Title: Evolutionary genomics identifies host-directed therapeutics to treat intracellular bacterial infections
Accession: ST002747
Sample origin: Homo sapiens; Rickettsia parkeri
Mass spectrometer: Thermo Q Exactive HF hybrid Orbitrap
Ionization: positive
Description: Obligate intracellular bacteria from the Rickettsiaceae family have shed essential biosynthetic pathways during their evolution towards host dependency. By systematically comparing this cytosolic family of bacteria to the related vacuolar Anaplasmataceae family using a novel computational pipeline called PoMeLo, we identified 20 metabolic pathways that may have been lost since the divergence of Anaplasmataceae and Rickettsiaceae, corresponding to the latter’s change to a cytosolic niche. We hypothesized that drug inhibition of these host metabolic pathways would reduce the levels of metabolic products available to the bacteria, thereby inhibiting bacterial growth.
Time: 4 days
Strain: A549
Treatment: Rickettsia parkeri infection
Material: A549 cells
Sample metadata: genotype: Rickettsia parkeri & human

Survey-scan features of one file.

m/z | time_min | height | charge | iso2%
216.1130 | 4.91 | 2.6e5 | - | -
60.0574 | 4.91 | 2.2e5 | - | -
98.5121 | 4.92 | 1.4e6 | - | -
60.0809 | 4.92 | 6.0e5 | - | -
137.0741 | 4.92 | 2.3e5 | - | -
137.0358 | 4.92 | 2.2e5 | - | -
214.0326 | 4.93 | 2.3e5 | - | -
138.0428 | 4.94 | 1.4e6 | 1 | -
195.0989 | 4.94 | 2.4e5 | - | -
325.1618 | 4.94 | 1.5e6 | 1 | -
240.1091 | 4.94 | 5.0e5 | - | -
357.9998 | 4.94 | 3.5e5 | - | -
113.0345 | 4.94 | 3.0e5 | - | -
247.1652 | 4.95 | 1.6e6 | 1 | -
273.0841 | 4.95 | 9.7e5 | 1 | -
295.0662 | 4.95 | 7.6e5 | 1 | -
236.9704 | 4.95 | 7.4e5 | - | -
345.0014 | 4.95 | 4.4e5 | - | -
458.0617 | 4.95 | 4.0e5 | - | -
706.5376 | 4.95 | 3.4e5 | - | -
302.1710 | 4.95 | 2.9e5 | - | -
84.0810 | 4.96 | 2.5e6 | - | -
433.2444 | 4.96 | 1.6e6 | - | -
175.0016 | 4.96 | 1.0e6 | 1 | -
210.0583 | 4.96 | 3.1e5 | - | -
182.1036 | 4.96 | 1.5e6 | 1 | -
80.0495 | 4.96 | 9.0e5 | - | -
288.1915 | 4.96 | 5.3e5 | - | -
689.5588 | 4.96 | 3.7e5 | 1 | -
340.0227 | 4.96 | 2.3e5 | - | -
138.0429 | 4.97 | 1.5e6 | - | -
105.0740 | 4.97 | 2.7e5 | - | -
119.0352 | 4.97 | 2.4e5 | - | -
137.0502 | 4.98 | 1.2e6 | - | -
363.0496 | 4.98 | 9.0e5 | 1 | -
260.1855 | 4.98 | 5.6e5 | - | -
137.0535 | 4.98 | 5.5e5 | - | -
125.1073 | 4.98 | 4.9e5 | - | -
566.0925 | 4.98 | 2.6e5 | - | -
434.3391 | 4.98 | 2.3e5 | - | -
368.0286 | 4.98 | 1.5e6 | 1 | 20
269.1009 | 4.98 | 1.5e6 | - | -
67.0248 | 4.98 | 1.3e6 | - | -
314.2073 | 4.98 | 1.1e6 | 1 | -
675.5435 | 4.98 | 1.0e6 | 1 | -
67.0260 | 4.98 | 9.6e5 | - | -
434.2478 | 4.98 | 4.7e5 | - | -
316.2845 | 4.98 | 4.3e5 | 1 | -
508.3761 | 4.98 | 2.7e5 | 1 | -
100.0756 | 4.99 | 2.5e6 | - | -
99.0917 | 4.99 | 3.0e5 | - | -
589.1197 | 5.00 | 2.8e5 | - | -
214.0773 | 5.00 | 6.9e5 | - | -
77.0390 | 5.00 | 4.1e5 | - | -
214.1052 | 5.00 | 3.2e5 | - | -
214.1483 | 5.00 | 2.5e5 | - | -
106.0863 | 5.01 | 3.5e5 | - | -
267.1339 | 5.01 | 3.1e5 | - | -
114.0913 | 5.02 | 1.2e6 | - | -
86.0964 | 5.03 | 2.4e6 | - | -
134.1175 | 5.03 | 1.8e6 | 1 | -
60.0446 | 5.03 | 1.3e6 | - | -
172.1695 | 5.03 | 2.2e5 | - | -
343.2952 | 5.03 | 1.4e6 | 1 | -
480.3445 | 5.03 | 6.9e5 | - | -
118.0862 | 5.03 | 6.2e5 | - | -
73.0760 | 5.03 | 3.2e5 | - | -
215.1752 | 5.03 | 2.6e5 | - | -
88.1121 | 5.06 | 1.2e6 | - | -
112.0505 | 5.06 | 4.1e5 | - | -
102.0913 | 5.06 | 4.1e5 | - | -
140.9616 | 5.06 | 3.6e5 | - | -
60.0576 | 5.06 | 2.8e5 | - | -
481.3480 | 5.06 | 2.4e5 | - | -
187.1075 | 5.07 | 2.9e5 | - | -
77.0389 | 5.08 | 4.6e5 | - | -
216.0947 | 5.08 | 4.4e5 | - | -
233.1117 | 5.09 | 5.1e5 | - | -
265.1215 | 5.09 | 3.2e5 | - | -
258.1084 | 5.09 | 2.9e5 | - | -
104.1001 | 5.10 | 2.3e6 | - | -
104.1247 | 5.10 | 2.1e6 | - | -
103.8081 | 5.12 | 1.1e6 | - | -
103.8091 | 5.12 | 1.5e6 | - | -
104.4060 | 5.12 | 1.5e6 | - | -
288.1916 | 5.12 | 5.0e5 | - | -
192.0518 | 5.12 | 4.8e5 | - | -
110.0200 | 5.13 | 2.4e6 | - | -
466.3292 | 5.13 | 5.5e5 | - | -
64.0159 | 5.13 | 3.8e5 | - | -
88.0216 | 5.13 | 2.7e5 | - | -
148.1138 | 5.13 | 7.3e5 | - | -
216.0949 | 5.13 | 6.2e5 | - | -
217.0885 | 5.13 | 5.3e5 | - | -
215.0877 | 5.13 | 5.0e5 | - | -
77.0389 | 5.13 | 4.9e5 | - | -
90.0549 | 5.13 | 3.9e5 | - | -
60.0811 | 5.16 | 1.2e6 | - | -
287.8884 | 5.16 | 6.9e5 | - | -
211.1327 | 5.16 | 3.5e5 | - | -
107.1257 | 5.17 | 2.0e6 | - | -
104.4061 | 5.17 | 1.7e6 | - | -
174.9532 | 5.17 | 4.6e5 | - | -
243.1834 | 5.17 | 4.4e5 | - | -
139.9633 | 5.17 | 4.0e5 | - | -
207.2065 | 5.18 | 2.5e6 | - | -
295.2225 | 5.18 | 7.1e5 | - | -
182.9898 | 5.18 | 5.1e5 | - | -
119.0685 | 5.20 | 6.0e5 | - | -
327.0079 | 5.20 | 6.5e5 | - | -
212.0740 | 5.20 | 4.7e5 | - | -
60.0810 | 5.21 | 1.1e6 | - | -
233.1118 | 5.22 | 6.5e5 | - | -
195.1572 | 5.22 | 3.6e5 | - | -
114.1278 | 5.23 | 3.9e5 | - | -
75.7936 | 5.23 | 2.3e5 | - | -
495.3272 | 5.24 | 1.5e6 | - | -
701.5584 | 5.24 | 5.0e5 | - | -
224.0116 | 5.24 | 3.9e5 | - | -
91.0542 | 5.24 | 3.3e5 | - | -
192.1381 | 5.24 | 3.3e5 | - | -
195.1227 | 5.24 | 2.5e5 | - | -
104.0863 | 5.24 | 2.3e6 | - | -
141.9833 | 5.24 | 3.7e5 | - | -
202.1225 | 5.24 | 2.6e5 | - | -
103.1311 | 5.25 | 2.5e5 | - | -
143.9590 | 5.25 | 2.5e5 | - | -
140.9617 | 5.25 | 2.5e5 | - | -
524.3711 | 5.26 | 2.5e6 | - | -
689.5586 | 5.26 | 4.5e5 | - | -
214.1018 | 5.26 | 5.9e5 | - | -
287.2327 | 5.26 | 3.8e5 | - | -
214.0308 | 5.26 | 2.9e5 | - | -
122.0964 | 5.26 | 2.8e5 | - | -
236.1127 | 5.26 | 2.2e5 | - | -
116.1434 | 5.28 | 3.6e5 | - | -
73.0761 | 5.28 | 2.2e5 | - | -
111.0202 | 5.28 | 2.1e5 | - | -
438.2975 | 5.28 | 1.4e6 | 1 | -
60.0639 | 5.28 | 8.2e5 | - | -
675.5433 | 5.28 | 7.8e5 | 1 | -
60.0575 | 5.28 | 2.7e5 | - | -
224.2006 | 5.28 | 2.6e5 | - | -
155.1179 | 5.28 | 2.3e5 | - | -
125.1073 | 5.28 | 2.1e5 | - | -
525.3744 | 5.29 | 6.4e5 | - | -
276.1263 | 5.29 | 3.7e5 | - | -
204.0978 | 5.29 | 3.6e5 | - | -
300.1917 | 5.29 | 3.4e5 | - | -
502.2923 | 5.29 | 2.2e5 | - | -
158.1539 | 5.30 | 1.5e6 | 1 | -
72.0808 | 5.31 | 8.5e5 | - | -
114.0662 | 5.31 | 7.2e5 | - | -
520.3397 | 5.31 | 5.4e5 | 1 | -
469.3119 | 5.31 | 4.3e5 | - | -
234.0970 | 5.31 | 3.8e5 | - | -
134.0811 | 5.31 | 3.0e5 | - | -
510.3556 | 5.31 | 2.2e5 | - | -
510.3920 | 5.31 | 8.2e5 | 1 | -
198.1765 | 5.31 | 3.0e5 | - | -
760.5842 | 5.31 | 2.3e5 | - | -
83.0604 | 5.32 | 1.8e6 | - | -
131.1179 | 5.32 | 3.7e5 | - | -
518.3217 | 5.32 | 3.1e5 | - | -
110.5218 | 5.32 | 2.4e5 | - | -
111.0553 | 5.32 | 2.3e5 | - | -
198.1600 | 5.32 | 2.3e5 | - | -
142.0975 | 5.32 | 2.2e5 | - | -
215.1753 | 5.32 | 2.2e5 | - | -
77.0390 | 5.33 | 3.4e5 | - | -
191.0442 | 5.33 | 2.7e5 | - | -
274.1759 | 5.33 | 1.3e6 | - | -
84.0808 | 5.34 | 2.4e6 | - | -
214.1052 | 5.34 | 2.8e5 | - | -
214.0701 | 5.34 | 2.3e5 | - | -
508.3760 | 5.35 | 1.6e6 | 1 | -
61.0398 | 5.36 | 1.0e6 | - | -
138.0913 | 5.36 | 3.0e5 | - | -
211.1328 | 5.36 | 2.8e5 | - | -
60.0446 | 5.37 | 1.1e6 | - | -
162.0760 | 5.37 | 7.1e5 | - | -
480.3446 | 5.37 | 6.2e5 | 1 | -
191.0403 | 5.37 | 2.2e5 | - | -
253.1181 | 5.38 | 1.1e6 | 1 | -
258.1699 | 5.40 | 8.7e5 | 1 | -
175.1440 | 5.40 | 2.7e5 | - | -
452.2769 | 5.40 | 2.6e5 | - | -
435.0088 | 5.40 | 2.5e5 | - | -
113.1154 | 5.40 | 2.5e5 | - | -
290.9729 | 5.40 | 6.0e5 | 1 | -
100.0759 | 5.41 | 2.0e6 | - | -
88.0215 | 5.41 | 1.3e6 | - | -
482.3255 | 5.42 | 9.4e5 | 1 | -
166.0723 | 5.42 | 7.3e5 | - | -
362.1852 | 5.42 | 3.3e5 | - | -
280.9443 | 5.42 | 2.4e5 | - | -
285.9940 | 5.43 | 5.3e5 | - | -
77.0391 | 5.43 | 4.4e5 | - | -
214.1052 | 5.43 | 3.0e5 | - | -
214.0703 | 5.43 | 2.2e5 | - | -
105.1108 | 5.44 | 1.1e6 | - | -
302.1959 | 5.44 | 1.0e6 | 1 | -
75.0998 | 5.44 | 3.0e5 | - | -
217.0680 | 5.44 | 2.5e5 | - | -
468.3083 | 5.45 | 1.7e6 | - | -
174.0218 | 5.45 | 2.4e5 | - | -
102.1277 | 5.47 | 2.4e6 | - | -
100.0757 | 5.47 | 2.3e6 | - | -
83.0604 | 5.47 | 1.7e6 | - | -
524.3711 | 5.47 | 1.3e6 | 1 | -
132.1019 | 5.47 | 1.2e6 | 1 | -
180.0688 | 5.47 | 4.5e5 | - | -
334.2949 | 5.47 | 3.7e5 | - | -
480.3085 | 5.47 | 3.4e5 | - | -
287.2327 | 5.47 | 3.1e5 | - | -
148.0967 | 5.47 | 2.9e5 | - | -
64.0159 | 5.47 | 2.9e5 | - | -
121.0647 | 5.47 | 2.9e5 | - | -
196.1590 | 5.47 | 2.4e5 | - | -
293.1904 | 5.47 | 3.7e5 | 2 | -
61.0398 | 5.48 | 1.1e6 | - | -
529.3992 | 5.49 | 2.0e6 | 1 | -
155.0539 | 5.49 | 4.7e5 | - | -
523.3587 | 5.49 | 4.0e5 | - | -
196.1800 | 5.49 | 2.3e5 | - | -
68.1295 | 5.49 | 1.0e6 | - | -
66.1154 | 5.49 | 8.1e5 | - | -
76.0757 | 5.50 | 1.2e6 | - | -
84.1259 | 5.50 | 5.2e5 | - | -
114.0914 | 5.52 | 1.1e6 | - | -
454.2927 | 5.52 | 4.5e5 | 1 | -
244.1543 | 5.52 | 4.0e5 | 1 | -
510.3919 | 5.52 | 2.3e5 | 1 | -
440.3134 | 5.53 | 4.0e5 | 1 | -
313.1544 | 5.53 | 3.9e5 | 1 | -
76.0757 | 5.54 | 2.4e6 | 1 | -
152.0472 | 5.54 | 2.1e6 | - | -
127.0726 | 5.54 | 1.0e6 | - | -
130.1590 | 5.54 | 6.6e5 | - | -
508.3761 | 5.54 | 4.8e5 | 1 | -
214.0738 | 5.54 | 2.6e5 | - | -
175.1077 | 5.55 | 2.2e6 | 1 | -
84.0808 | 5.56 | 1.8e6 | - | -
104.0706 | 5.56 | 2.4e5 | - | -
259.1474 | 5.56 | 5.3e5 | 1 | 19
83.0604 | 5.57 | 1.5e6 | - | -
154.0443 | 5.57 | 7.2e5 | - | -
241.2274 | 5.57 | 3.8e5 | 1 | -
466.3291 | 5.57 | 3.1e5 | 1 | -
88.0757 | 5.58 | 8.2e5 | - | -
294.1445 | 5.58 | 3.0e5 | 1 | -
482.3604 | 5.59 | 2.3e6 | 1 | 5
149.1284 | 5.60 | 2.4e6 | 1 | -
112.1121 | 5.60 | 2.0e6 | - | -
61.0398 | 5.60 | 1.1e6 | - | -
133.0720 | 5.60 | 3.2e5 | - | -
304.1865 | 5.60 | 3.0e5 | - | -
84.0808 | 5.62 | 1.4e6 | - | -
468.3085 | 5.62 | 8.8e5 | 1 | -
438.2978 | 5.63 | 1.5e6 | 1 | -
60.0644 | 5.63 | 6.3e5 | - | -
426.1691 | 5.63 | 4.2e5 | 1 | -
100.0757 | 5.63 | 2.2e6 | - | -
88.0757 | 5.63 | 1.1e6 | - | -
279.1702 | 5.64 | 1.6e6 | 1 | -
83.0604 | 5.64 | 1.4e6 | - | -
102.0550 | 5.64 | 6.8e5 | - | -
205.1182 | 5.64 | 3.9e5 | - | -
480.3086 | 5.64 | 2.2e5 | - | -
133.0971 | 5.65 | 3.3e5 | - | -
214.0990 | 5.65 | 4.9e5 | - | -
88.0757 | 5.66 | 1.1e6 | - | -
74.0713 | 5.66 | 3.3e5 | - | -
214.1017 | 5.67 | 6.2e5 | - | -
84.0808 | 5.69 | 1.7e6 | - | -
199.1807 | 5.69 | 2.6e5 | - | -
127.1229 | 5.70 | 1.4e6 | - | -
138.9953 | 5.70 | 1.1e6 | 1 | -
137.1414 | 5.70 | 4.0e5 | - | -
159.1128 | 5.70 | 3.3e5 | - | -
60.0576 | 5.70 | 3.1e5 | - | -
878.5748 | 5.70 | 2.1e5 | - | -
88.0757 | 5.70 | 1.6e6 | 1 | -
114.0914 | 5.70 | 1.1e6 | - | -
114.0662 | 5.70 | 6.1e5 | - | -
254.2226 | 5.70 | 2.2e5 | - | -
60.0639 | 5.71 | 9.7e5 | - | -
734.4967 | 5.71 | 4.5e5 | 1 | -
260.1604 | 5.72 | 1.6e6 | 1 | -
185.1649 | 5.72 | 1.2e6 | 1 | -
130.0975 | 5.72 | 1.0e6 | - | -
135.1289 | 5.72 | 4.8e5 | - | -
196.1596 | 5.72 | 2.6e5 | - | -
70.0652 | 5.72 | 2.5e5 | - | -
482.3243 | 5.72 | 9.6e5 | 1 | -
84.0808 | 5.73 | 1.8e6 | - | -
480.3088 | 5.74 | 3.0e5 | 1 | -
127.1230 | 5.74 | 1.9e6 | 1 | -
220.1372 | 5.74 | 4.7e5 | 1 | -
405.9679 | 5.74 | 3.2e5 | - | -
812.5434 | 5.75 | 5.9e5 | 1 | -
403.2548 | 5.75 | 3.9e5 | 1 | -
430.2657 | 5.75 | 3.5e5 | 1 | -
77.0390 | 5.75 | 3.3e5 | - | -
141.9586 | 5.76 | 2.5e6 | - | -
814.5581 | 5.76 | 3.9e5 | 1 | -
118.0862 | 5.77 | 8.8e5 | 1 | -
357.2130 | 5.77 | 3.5e5 | - | -
259.1474 | 5.77 | 2.9e5 | 1 | -
241.2036 | 5.77 | 4.4e5 | 2 | -
444.2814 | 5.77 | 2.8e5 | - | -
134.1175 | 5.78 | 1.2e6 | 1 | -
454.2927 | 5.78 | 5.4e5 | 1 | -
786.5275 | 5.78 | 2.8e5 | 1 | -
196.1592 | 5.78 | 2.7e5 | - | -
290.1709 | 5.79 | 1.9e6 | 1 | -
788.5432 | 5.79 | 1.6e6 | 1 | -
703.5747 | 5.80 | 1.3e6 | 1 | 14
313.1546 | 5.80 | 9.8e5 | 1 | -
389.2392 | 5.80 | 8.4e5 | 1 | -
130.0863 | 5.80 | 3.9e5 | - | -
512.3346 | 5.80 | 3.6e5 | 1 | -
173.1283 | 5.80 | 3.6e5 | - | -
116.1070 | 5.80 | 3.1e5 | - | -
402.2327 | 5.80 | 2.7e5 | - | -
305.1165 | 5.80 | 2.5e5 | - | -
760.5834 | 5.80 | 2.3e5 | 1 | -
262.1106 | 5.81 | 9.5e5 | 1 | -
760.5120 | 5.81 | 8.4e5 | 1 | -
345.2130 | 5.81 | 6.8e5 | 1 | -
440.3133 | 5.81 | 5.1e5 | 1 | -
162.0953 | 5.81 | 3.8e5 | - | -
214.0847 | 5.81 | 9.6e5 | - | -
629.5501 | 5.81 | 2.7e5 | 1 | -
90.0914 | 5.82 | 1.2e6 | - | -
196.1612 | 5.83 | 2.9e5 | - | -
298.1144 | 5.84 | 1.1e6 | 1 | -
734.4966 | 5.84 | 9.9e5 | 1 | 10
878.5749 | 5.84 | 7.9e5 | 1 | -
344.2543 | 5.84 | 7.4e5 | 1 | -
152.0567 | 5.84 | 5.0e5 | - | -
337.1424 | 5.84 | 3.8e5 | - | -
876.5595 | 5.84 | 3.4e5 | 1 | -
228.1707 | 5.84 | 3.3e5 | - | -
338.3417 | 5.84 | 2.4e5 | - | -
274.1760 | 5.84 | 2.2e6 | 1 | -
103.0614 | 5.84 | 3.0e5 | - | -
214.0773 | 5.85 | 6.7e5 | - | -
346.1972 | 5.85 | 3.7e5 | 1 | -
77.0390 | 5.85 | 3.3e5 | - | -
880.5900 | 5.86 | 6.7e5 | 1 | 20
317.1819 | 5.86 | 4.6e5 | - | -
240.1018 | 5.86 | 4.0e5 | 1 | -
275.1423 | 5.86 | 3.2e5 | - | -
358.2071 | 5.86 | 2.7e5 | 1 | -
102.1278 | 5.87 | 1.7e6 | - | -
83.0604 | 5.87 | 1.0e6 | - | -
191.1026 | 5.87 | 9.7e5 | 1 | -
506.2609 | 5.87 | 5.8e5 | 1 | -
112.0506 | 5.88 | 6.3e5 | - | -
123.1207 | 5.88 | 2.5e5 | - | -
83.0604 | 5.89 | 9.4e5 | - | -
852.5595 | 5.89 | 5.3e5 | 1 | -
304.1865 | 5.89 | 4.1e5 | 1 | -
854.5732 | 5.89 | 2.3e5 | 1 | -
104.1070 | 5.90 | 2.1e6 | - | -
102.0914 | 5.91 | 4.7e5 | - | -
102.0550 | 5.91 | 4.3e5 | - | -
120.1020 | 5.91 | 2.6e6 | 1 | -
102.1278 | 5.91 | 1.6e6 | - | -
214.1016 | 5.91 | 5.2e5 | - | -
130.0500 | 5.91 | 2.2e5 | - | -
83.0604 | 5.92 | 1.0e6 | - | -
314.1808 | 5.92 | 4.3e5 | - | -
214.0738 | 5.94 | 2.5e5 | - | -
275.1600 | 5.95 | 5.4e5 | - | -
272.1604 | 5.95 | 2.9e5 | - | -
114.0914 | 5.96 | 9.8e5 | - | -
214.0991 | 5.96 | 4.5e5 | - | -
60.0576 | 5.96 | 2.9e5 | - | -
104.1070 | 5.97 | 1.9e6 | - | -
102.1278 | 5.97 | 1.6e6 | - | -
118.0863 | 5.97 | 8.0e5 | - | -
246.1448 | 5.97 | 5.4e5 | 1 | -
328.9152 | 5.98 | 2.7e5 | - | -
60.0576 | 5.99 | 3.6e5 | - | -
88.0870 | 6.00 | 1.2e6 | - | -
89.0710 | 6.00 | 1.2e6 | 1 | -
118.0862 | 6.00 | 8.7e5 | - | -
114.0914 | 6.00 | 9.2e5 | - | -
162.0954 | 6.00 | 5.9e5 | 1 | -
89.0710 | 6.02 | 1.3e6 | 1 | -
318.1811 | 6.02 | 4.4e5 | 1 | -
77.0391 | 6.02 | 3.9e5 | - | -
60.0576 | 6.03 | 3.2e5 | - | -
89.0710 | 6.04 | 9.9e5 | - | -
60.0643 | 6.04 | 8.4e5 | - | -
64.0159 | 6.04 | 3.7e5 | - | -
100.0757 | 6.04 | 2.1e6 | - | -
61.0398 | 6.04 | 8.9e5 | - | -
